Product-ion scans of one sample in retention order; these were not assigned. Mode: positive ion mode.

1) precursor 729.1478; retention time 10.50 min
m/z,Relative intensity
706.4846,100
685.4351,84
706.1528,79
706.8230,68
707.1573,33
686.4404,33
727.4742,30
726.5931,21
705.4670,19
725.5980,18
705.8030,15
226.9513,14
726.1602,11
687.4434,9
686.3921,7
707.4788,7
725.5400,6
727.5691,6
698.4491,4
706.6420,4
725.3505,4
711.4600,4

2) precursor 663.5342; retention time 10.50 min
m/z,Relative intensity
663.5288,100
379.2596,43
226.9534,41
661.5288,34
362.9235,17
158.9611,16
90.9777,14
661.4516,12
495.2484,11
642.0999,11
380.2639,9
651.7036,9
150.1287,8
661.3732,7
200.9610,7
325.0364,6
527.4186,6
553.3306,6
377.1671,6
267.1290,6
430.9023,6
130.0964,5

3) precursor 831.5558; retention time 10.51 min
m/z,Relative intensity
763.5748,100
764.5751,45
226.9515,17
765.5768,16
559.5099,9
829.6516,7
828.6042,6
173.0787,6
829.6127,6
827.6758,6
216.9185,6
705.8363,6
803.2256,5
430.9081,5
827.6135,5
362.9272,5
706.1285,5
803.5708,5
823.1827,4
270.0077,4
309.2770,4
569.4571,4

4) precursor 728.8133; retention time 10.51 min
m/z,Relative intensity
706.4848,100
706.8200,81
706.1501,75
685.4331,45
707.1572,32
686.4408,25
725.5919,24
707.4893,11
705.8002,9
726.5856,8
725.4885,8
705.4729,6
226.9529,6
725.8376,6
725.1506,5
687.4312,4

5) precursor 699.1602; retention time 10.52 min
m/z,Relative intensity
226.9519,100
430.9145,53
696.8042,44
696.4706,44
696.1326,33
158.9614,33
697.5290,27
267.1764,26
247.8317,25
438.2815,24
380.2442,23
389.2543,23
362.9277,21
496.3311,19
505.3422,18
696.6287,18
305.8773,17
325.8885,17
90.9765,16
117.0912,16
429.2911,16
409.2713,16

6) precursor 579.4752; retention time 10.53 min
m/z,Relative intensity
579.4760,100
295.2023,20
226.9487,3
576.8849,2
296.2073,2
577.3571,2
577.0480,2
576.3753,2
325.2035,2
577.5191,2
576.4923,1
447.8902,1
239.9635,1
243.9485,1
282.2809,1
281.2459,1
310.9210,1
255.2391,1
445.0411,1
375.9750,1
509.2673,1
537.5458,1

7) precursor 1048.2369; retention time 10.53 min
m/z,Relative intensity
1048.2338,100
1046.7124,18
1045.7584,3
1044.2234,2
1024.6975,1
1046.2623,1
1024.2096,1
226.9527,1
1045.2272,1
1045.8102,1
1045.2794,1
1044.7230,1
294.9528,1
621.4335,1
1044.7753,1
1046.5586,1
1046.5106,1
203.1260,1
1045.1016,1
157.1064,1
1023.7059,1
980.6677,1

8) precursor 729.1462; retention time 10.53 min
m/z,Relative intensity
706.4882,100
706.1533,86
706.8234,55
685.4401,39
707.1574,35
686.4403,28
725.5931,25
707.4798,12
726.6017,11
727.4793,11
705.4698,8
705.8150,6
725.4901,6
727.5856,5
226.9495,4
725.8336,4
687.4536,4
337.1050,3
726.5255,3

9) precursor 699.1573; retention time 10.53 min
m/z,Relative intensity
226.9527,100
467.3130,48
438.2907,47
389.2479,41
496.3282,41
430.9144,38
158.9633,37
409.2652,36
247.8317,35
99.0794,35
438.7973,33
371.2392,32
447.2990,31
267.1736,29
380.7509,25
696.1324,25
90.9771,24
525.3488,24
244.1672,22
215.1392,22
385.2426,22
496.8299,22

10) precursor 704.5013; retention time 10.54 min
m/z,Relative intensity
226.9521,100
430.9149,80
704.4918,40
362.9239,38
498.8972,36
158.9626,35
365.1348,33
679.4717,21
563.3749,20
247.8374,19
99.0805,17
447.2848,17
305.8794,16
90.9768,16
227.9545,16
467.8127,16
621.4109,16
273.1835,14
620.4031,14
325.2208,14
438.2852,13

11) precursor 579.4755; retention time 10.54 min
m/z,Relative intensity
579.4745,100
295.2025,26
226.9488,6
296.2025,5
576.3739,3
577.3815,3
283.2627,3
295.1699,2
577.8442,2
255.2324,2
439.9854,2
577.4227,2
295.1330,2
575.8854,2
577.5216,2
413.4987,2
302.2253,2
408.9497,2
93.0711,1
305.0323,1
576.4115,1
301.2110,1

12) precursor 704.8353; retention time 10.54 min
m/z,Relative intensity
226.9504,100
365.1349,29
430.9145,28
679.4647,19
158.9657,17
362.9277,15
701.5419,14
498.8950,14
389.2581,12
409.2645,12
699.1561,11
704.8281,11
175.1315,11
383.2562,10
380.2449,10
487.3230,9

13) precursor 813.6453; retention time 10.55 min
m/z,Relative intensity
813.6413,100
150.1277,26
226.9513,5
151.1307,4
811.6208,4
762.5146,3
810.6092,2
135.1057,2
809.5801,2
749.5369,2
216.9272,2
101.0823,2
293.2960,1
706.4885,1
720.4505,1
809.6761,1
742.6374,1
745.5804,1
472.4007,1
474.9424,1
600.7629,1
704.5538,1

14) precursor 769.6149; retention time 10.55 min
m/z,Relative intensity
769.6179,100
226.9504,24
430.9104,10
498.9001,10
566.8890,9
767.6048,8
362.9276,7
766.6001,6
749.8287,4
634.8710,4
765.6000,4
706.1577,3
158.9611,3
744.1681,3
756.8924,3
766.6766,3
101.0695,3
767.7635,3
767.8549,3
366.1528,2
706.4806,2
365.1433,2

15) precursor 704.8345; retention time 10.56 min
m/z,Relative intensity
226.9516,100
430.9130,61
704.8402,39
498.9019,32
362.9267,29
438.2881,28
447.2965,27
158.9653,25
679.4650,24
267.1741,21
701.5314,20
186.1258,20
157.1206,19
563.3746,19
505.3334,17
365.1337,17
389.2530,16
525.8511,16
621.4167,16
305.8741,16

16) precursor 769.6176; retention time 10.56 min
m/z,Relative intensity
769.6168,100
226.9511,40
498.9011,9
158.9639,8
430.9095,7
566.8873,6
767.6089,5
706.1594,5
362.9228,5
765.5959,4
499.9006,3
634.8729,3
294.9405,3
227.9522,3
162.9990,3
767.5548,3
337.1011,3
283.2644,3
744.1714,3
459.2762,2
766.5771,2
744.8130,2

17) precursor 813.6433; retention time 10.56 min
m/z,Relative intensity
813.6442,100
150.1265,37
226.9517,7
706.1533,6
811.5972,4
811.6558,4
745.5858,4
809.5639,3
151.1331,3
284.2700,3
810.5831,3
158.9658,3
810.2298,3
294.9360,2
706.8267,2
134.0982,2
747.5905,2
149.0412,2
513.0052,2
812.0917,2
506.9453,2
749.5582,2

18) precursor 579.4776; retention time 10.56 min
m/z,Relative intensity
579.4752,100
295.2034,19
296.2032,16
226.9497,12
173.0198,11
577.5021,11
576.4920,10
371.2529,7
198.9649,7
77.9295,6
164.9118,6
430.9344,6
576.3987,6
223.9543,6
366.0848,6
508.2620,6
440.9460,5
269.0935,5
285.9584,5
575.4117,5
87.0434,5
175.0353,5

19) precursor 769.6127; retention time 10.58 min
m/z,Relative intensity
769.6219,100
226.9516,38
498.9007,9
767.5697,8
430.9149,6
706.4934,5
158.9616,4
766.6111,4
566.8776,4
362.9208,3
700.6085,3
765.6252,3
706.8416,3
397.2225,3
102.0718,3
227.9521,3
634.8753,3
337.1075,2
90.9743,2
487.3041,2
702.8666,2
294.9388,2

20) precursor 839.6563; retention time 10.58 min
m/z,Relative intensity
839.6587,100
226.9513,28
362.9249,13
566.8872,11
158.9668,8
430.9117,6
634.8789,6
702.8663,5
498.9026,5
820.5469,5
822.2106,5
836.6625,5
706.1468,5
835.6779,4
822.5858,3
706.8208,3
837.6494,3
821.8921,3
724.8146,3
706.4847,2
502.0896,2
707.1428,2

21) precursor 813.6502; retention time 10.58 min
m/z,Relative intensity
813.6439,100
150.1273,42
226.9504,7
811.6315,6
811.5881,5
809.6088,4
158.9694,3
283.2598,3
362.9262,3
527.3242,2
811.4813,2
151.1318,2
284.2649,2
810.6302,2
812.0819,2
749.5698,2
706.1542,2
770.5067,2
810.7018,2
663.7711,2
799.7479,2
270.9776,2

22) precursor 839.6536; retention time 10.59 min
m/z,Relative intensity
839.6602,100
226.9509,25
702.8665,10
566.8855,10
430.9159,8
362.9286,5
837.6306,5
498.9006,5
158.9652,4
837.5486,4
682.6392,4
770.8560,3
634.8690,3
706.1443,3
837.6799,3
706.8246,3
822.5812,2
835.6132,2
216.9144,2
703.8698,2
836.0820,2
817.8890,2

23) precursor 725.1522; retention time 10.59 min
m/z,Relative intensity
706.1519,100
706.4858,89
706.8192,63
725.1537,54
685.4342,47
707.1542,26
686.4415,26
707.4781,11
226.9507,7
723.5770,6
722.5212,5
706.3698,5
706.2606,4
723.4692,4
703.4508,4
706.0447,4
706.9200,3
588.5482,3

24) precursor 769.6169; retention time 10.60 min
m/z,Relative intensity
769.6169,100
226.9515,15
498.9005,12
430.9153,10
362.9274,6
765.6116,5
767.5660,4
766.6169,4
767.6131,4
706.1496,3
283.2595,3
566.8753,3
158.9631,3
101.0733,2
750.1709,2
566.9133,2
749.8431,2
766.5248,2
744.1706,2
765.5023,2
706.8196,2
634.8729,2

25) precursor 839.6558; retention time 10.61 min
m/z,Relative intensity
839.6559,100
226.9496,25
430.9147,10
158.9631,8
362.9258,8
837.6199,6
566.8854,5
837.6517,5
702.8650,4
498.9104,3
836.5829,3
262.2548,3
837.0774,3
294.9338,3
553.3596,3
837.1494,3
837.0038,2
634.8746,2
820.5493,2
836.6401,2
501.2818,2
836.5195,2

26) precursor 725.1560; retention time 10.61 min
m/z,Relative intensity
706.1509,100
706.4839,82
706.8226,60
685.4355,51
725.1533,45
686.4396,22
707.1464,18
723.5562,9
687.4477,5
588.5308,5
707.4926,5
707.4648,4
685.3730,4
722.5835,3
705.7980,3
226.9472,3
589.5372,3

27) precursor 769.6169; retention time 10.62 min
m/z,Relative intensity
769.6154,100
226.9509,15
430.9117,6
158.9640,5
566.8884,5
767.5744,4
498.8990,4
634.8721,3
362.9241,3
767.6291,3
90.9789,2
767.1378,2
766.5419,2
706.4700,2
766.6069,2
706.1530,2
768.0471,2
748.8359,1
766.5061,1
216.9280,1
767.5155,1
227.9503,1

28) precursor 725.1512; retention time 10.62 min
m/z,Relative intensity
706.1507,100
706.4855,97
706.8170,76
725.1556,71
685.4370,55
707.1570,30
686.4449,20
707.4915,16
588.5317,9
723.5676,9
706.3941,6
723.5126,5
707.8172,4
687.4431,4
722.6303,4
706.9410,3
721.5231,3
723.4575,3

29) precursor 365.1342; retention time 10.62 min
m/z,Relative intensity
365.1349,100
226.9505,13
158.9631,10
90.9766,9
162.9945,1
363.1780,1
230.9846,1
363.2468,1
243.0853,1
283.0664,1
227.9573,1
159.9647,1
338.1706,1

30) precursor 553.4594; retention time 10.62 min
m/z,Relative intensity
550.6265,100
551.6343,65
553.4590,27
298.3451,16
226.9515,7
551.4265,6
551.4817,5
158.9769,3
216.8921,3

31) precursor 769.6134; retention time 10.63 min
m/z,Relative intensity
769.6162,100
226.9503,15
498.8976,10
430.9123,6
362.9252,5
566.8812,3
158.9649,3
767.6089,3
766.5560,2
101.0710,2
765.6262,2
725.8278,2
337.1029,1
724.8216,1
499.8998,1
702.8542,1
766.4998,1
294.9439,1
767.8499,1
566.8336,1
706.4896,1
744.1704,1

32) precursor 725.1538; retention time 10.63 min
m/z,Relative intensity
725.1513,100
706.1518,97
706.4849,91
706.8220,83
685.4366,59
707.1568,29
686.4391,21
226.9503,11
705.8143,8
588.5330,7
707.4958,6
723.5673,6
723.5037,6
687.4370,5
722.5152,5
705.4513,5
706.2398,5
709.4813,5
701.4729,5
206.1460,5
685.3743,4
701.1354,4

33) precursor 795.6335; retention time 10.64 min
m/z,Relative intensity
795.6307,100
793.4907,22
226.9474,8
793.6403,6
793.5859,6
158.9663,6
706.1670,5
791.5161,4
99.0799,4
467.3091,4
554.3696,4
525.8539,3
792.0218,3
792.6595,3
344.9115,3
409.7582,3
150.1272,3
383.8712,3
525.3497,3
641.4311,3
136.1083,3
545.3580,3

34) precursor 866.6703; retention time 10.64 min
m/z,Relative intensity
866.6753,100
862.6049,21
862.2667,21
226.9507,17
863.6447,15
158.9634,12
861.9374,11
90.9772,7
864.6500,7
581.4122,7
582.4261,7
706.8433,6
862.9635,6
275.1935,5
803.8912,5
820.8464,4
294.9426,4
487.8765,4
840.9130,4
864.5709,4
252.8758,4
218.9142,4

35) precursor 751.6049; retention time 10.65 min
m/z,Relative intensity
751.6062,100
749.4973,24
749.8394,23
706.4826,17
725.5029,16
749.6024,15
706.1549,15
725.1493,14
725.8323,13
726.1649,11
706.8188,9
226.9526,6
748.5844,6
707.1411,5
748.4897,5
709.3824,4
747.6870,4
726.5098,4
706.3941,4
707.4806,3
711.3909,3
707.1935,3

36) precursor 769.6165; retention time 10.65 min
m/z,Relative intensity
769.6169,100
226.9498,26
498.9003,8
158.9642,6
430.9154,5
362.9251,5
766.6141,3
767.6262,3
566.8922,3
101.0714,3
767.5518,2
706.4863,2
283.2599,2
766.5300,2
744.8251,2
767.4594,2
767.5024,2
485.3336,2
634.8787,2
766.5005,2
488.3161,1
702.8542,1

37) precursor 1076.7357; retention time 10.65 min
m/z,Relative intensity
1076.7328,100
1048.2390,41
226.9516,40
1047.7310,34
1048.7395,23
158.9642,19
430.9180,19
1073.7352,12
1049.2478,10
770.8306,9
1053.7329,8
1073.2554,8
1074.1157,8
1068.0265,8
1074.7523,7
362.9297,7
498.9019,7
829.1104,6
216.9255,6
673.8880,6
1074.2557,6
237.2540,6

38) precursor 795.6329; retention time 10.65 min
m/z,Relative intensity
795.6321,100
793.4890,13
792.0319,5
791.5305,4
226.9502,4
793.6205,4
380.2563,4
175.1301,3
511.3488,3
706.4871,3
793.0533,3
87.0455,3
792.5806,3
768.8624,2
485.2861,2
136.1134,2
573.3666,2
216.9219,2
758.5464,2
438.2859,2
791.6403,2
679.4016,2

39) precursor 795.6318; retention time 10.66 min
m/z,Relative intensity
795.6331,100
793.4909,18
226.9501,7
267.1814,3
747.4927,3
793.6193,3
136.1106,3
793.5726,2
792.6262,2
791.5512,2
792.0275,2
706.1381,2
792.5547,2
216.9279,2
706.8124,2
791.6228,2
793.8628,2
583.4036,2
749.8319,2
215.1411,2
792.8874,2
409.2614,2

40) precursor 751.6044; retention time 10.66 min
m/z,Relative intensity
751.6075,100
725.4868,16
725.8201,15
749.5894,12
725.1562,11
706.1563,10
706.8172,10
726.1681,10
706.4760,9
749.5073,8
749.8296,8
748.5105,6
226.9494,5
724.8338,5
707.1522,4
709.3751,4
749.0273,4
370.2190,4
465.3421,3
707.4728,3
749.1533,3
438.1987,3

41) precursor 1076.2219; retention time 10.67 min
m/z,Relative intensity
1076.2299,100
226.9518,25
1047.7257,22
1048.7184,14
1053.2262,8
430.9110,8
362.9244,8
158.9622,8
1047.2179,7
1048.2469,7
294.9397,6
770.8593,5
634.8743,5
1053.7168,5
1073.2548,5
1073.7571,5
868.6940,4
1063.4420,4
1073.8041,4
867.6537,4
566.8765,4
1071.7554,4

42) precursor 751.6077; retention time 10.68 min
m/z,Relative intensity
751.6065,100
725.4958,25
725.1613,19
725.8301,18
706.4850,13
749.5098,12
749.8353,11
726.5019,7
706.8198,6
726.1614,6
748.4999,6
706.1584,4
747.6032,4
749.5908,4
748.5610,3
226.9517,3
749.4352,3
724.8210,3
726.8373,3
733.4927,3
411.2847,3
465.3276,2

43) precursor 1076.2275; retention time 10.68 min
m/z,Relative intensity
1076.2236,100
1047.7378,12
362.9227,11
1048.2185,10
430.9162,9
226.9500,9
158.9639,5
770.8464,5
1046.7040,5
265.9645,4
1047.2140,4
1074.2480,4
1052.6992,3
1067.4390,3
906.4404,3
201.1466,3
1053.7609,3
1073.6764,3
101.0596,2
1073.7594,2
87.0413,2
337.0984,2

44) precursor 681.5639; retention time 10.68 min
m/z,Relative intensity
681.5621,100
365.1354,83
337.1055,39
366.1354,18
338.1002,8
226.9526,8
679.4540,7
678.4090,7
679.5169,6
678.4450,6
339.1168,5
663.4618,5
679.6155,4
200.9506,4
279.1588,3
367.1477,3
430.9149,3
543.1442,3
125.8545,3
158.9622,3
377.2308,3
626.4242,3

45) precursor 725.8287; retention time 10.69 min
m/z,Relative intensity
725.8311,100
706.1492,45
706.4849,40
685.4360,30
706.8218,17
707.1600,11
686.4422,11
723.4930,4
724.1610,3
724.0048,3
723.8502,3
705.7894,3
724.2556,3
722.5024,3
723.5951,3
707.4873,3
313.1964,2
687.4448,2
706.6552,2
706.3620,2
706.9346,2
707.5854,2

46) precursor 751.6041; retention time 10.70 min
m/z,Relative intensity
751.6039,100
725.4834,22
725.8295,13
725.1464,11
706.4792,11
726.5027,10
749.8449,9
706.1428,8
749.6071,7
709.3832,7
748.5004,6
726.1729,5
706.8206,5
749.4764,4
471.2981,4
749.9725,4
749.5511,3
467.3240,3
749.1564,3
719.5086,3
748.5842,3
707.1504,3

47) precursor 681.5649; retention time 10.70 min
m/z,Relative intensity
681.5640,100
365.1345,65
337.1050,36
366.1375,18
678.4141,14
338.1079,11
679.5562,10
679.4584,6
203.0695,3
280.8771,3
574.3604,3
226.9473,3
311.2875,3
440.2104,3
611.4142,3
283.2679,3
369.2310,3
678.5347,3
243.9505,3
678.7332,3
101.0667,2
325.2827,2

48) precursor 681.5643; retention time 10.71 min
m/z,Relative intensity
681.5660,100
365.1364,68
337.1049,32
366.1333,18
678.4084,14
226.9492,8
679.5207,6
679.4573,6
679.5587,4
679.4153,4
678.5583,3
679.3092,3
338.1072,2
439.2100,2
513.4283,2
673.5701,2
162.9998,2
270.9874,2
277.8612,2
379.9402,2

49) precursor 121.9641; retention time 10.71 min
m/z,Relative intensity
121.9666,100
108.9433,3

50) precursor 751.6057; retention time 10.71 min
m/z,Relative intensity
751.6062,100
725.8328,33
725.5020,32
725.1541,17
726.1796,10
226.9509,8
749.5027,8
726.4949,5
706.4855,5
748.5762,5
749.8503,4
725.3348,4
158.9676,4
724.8232,3
710.3854,3
706.1185,3
750.0169,3
309.2825,3
430.9007,3
362.9229,3
726.8265,3
748.5418,3

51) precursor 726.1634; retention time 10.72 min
m/z,Relative intensity
726.1649,100
685.4384,44
706.4846,30
706.1484,28
686.4386,22
706.8209,17
723.5023,9
707.1578,7
724.4996,6
687.4421,5
724.5750,5
724.1745,4
723.8399,4
723.1705,4
723.9838,4
724.2557,4
723.5938,4
226.9529,4
441.3051,3
722.4989,3
305.8718,3
722.5858,3

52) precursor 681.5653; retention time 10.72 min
m/z,Relative intensity
681.5667,100
365.1387,65
337.1045,43
366.1373,12
338.1049,8
679.5341,8
678.4183,6
401.2703,4
226.9525,4
679.4618,4
343.2243,4
367.1405,4
663.4913,3
351.2469,3
452.8701,3
679.5970,3
158.9610,3
371.2556,3
207.1072,2
395.3152,2
678.5197,2
551.3119,2

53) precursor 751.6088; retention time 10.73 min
m/z,Relative intensity
751.6071,100
725.8320,24
725.4922,22
726.1605,21
749.5767,10
726.5068,8
749.8526,7
749.5064,7
725.1506,6
706.1589,4
747.4955,4
749.3863,4
749.4598,4
749.1628,3
733.5157,3
706.4608,3
724.8391,3
748.5403,3
707.1483,3
226.9509,3
748.4883,3
730.8183,3

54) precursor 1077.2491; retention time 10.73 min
m/z,Relative intensity
1077.2437,100
1075.7227,86
226.9524,16
1047.7120,12
1052.7290,9
1048.7203,8
1075.6398,7
1053.2211,7
1048.2375,6
233.0806,6
362.9300,5
158.9606,5
430.9119,5
1074.2614,5
702.8661,4
1054.2155,4
1074.8264,4
1030.2296,4
765.4191,4
345.2545,4
864.5999,4
1074.7682,3

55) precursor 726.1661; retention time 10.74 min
m/z,Relative intensity
726.1671,100
685.4372,25
706.4875,17
706.1537,14
686.4413,13
706.8101,10
723.8380,6
723.5875,4
87.0440,4
707.1557,4
724.0099,3
724.5516,3
724.5067,3
724.6363,3
687.4424,3
724.1796,3
469.3510,2
685.3539,2
723.4838,2

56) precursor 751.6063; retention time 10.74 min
m/z,Relative intensity
751.6048,100
725.5002,28
725.8306,26
726.1646,17
726.4971,9
749.6010,8
725.1473,6
749.5034,5
471.3062,4
706.4938,4
749.5533,4
706.1338,3
749.8414,3
226.9499,3
747.5015,3
724.8369,3
437.3099,3
706.8241,2
437.1858,2
748.5251,2
724.6530,2
725.6572,2

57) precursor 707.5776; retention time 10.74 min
m/z,Relative intensity
707.5771,100
705.8088,27
365.1337,25
705.4631,20
705.5490,12
704.9784,10
226.9509,8
704.5759,8
705.6623,6
704.4688,5
705.1722,5
366.1437,5
698.8258,5
117.0901,4
705.3707,4
687.1324,4
344.9254,4
704.7324,4
298.9785,4
389.2586,3
705.9388,3

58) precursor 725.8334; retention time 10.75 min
m/z,Relative intensity
725.8311,100
685.4372,12
706.4853,7
706.1484,6
686.4368,3
706.8185,3
723.5924,3
724.2445,2
707.1539,2
723.9891,2
723.8227,2
687.4432,2
723.1605,1
722.5682,1
226.9557,1
722.9180,1
724.1728,1
723.7312,1

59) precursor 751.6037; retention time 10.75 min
m/z,Relative intensity
751.6060,100
725.4971,29
725.8323,16
726.5023,16
726.1688,15
749.6022,6
725.1546,6
706.4799,4
749.5101,4
158.9635,3
748.8342,3
749.8278,3
748.5049,3
727.1753,3
226.9509,3
747.4853,2
726.8010,2
473.3329,2
725.9372,2
659.3877,2
749.9792,2
748.1561,2

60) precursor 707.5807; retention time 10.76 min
m/z,Relative intensity
707.5822,100
705.8015,26
705.4745,20
365.1360,19
704.4774,9
704.9749,7
226.9506,6
705.9966,5
99.0830,5
705.5594,4
118.0912,4
705.6815,4
432.9508,3
504.3122,3
705.7509,3
364.9343,3
705.9144,3
165.0905,3
434.9424,3
81.0299,3
175.1262,3
369.2332,3

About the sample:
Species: Homo sapiens
Instrument: maXis
Study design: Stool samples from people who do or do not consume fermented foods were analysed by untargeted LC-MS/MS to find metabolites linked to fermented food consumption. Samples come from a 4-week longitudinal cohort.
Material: feces
Project: Danone fermentation study
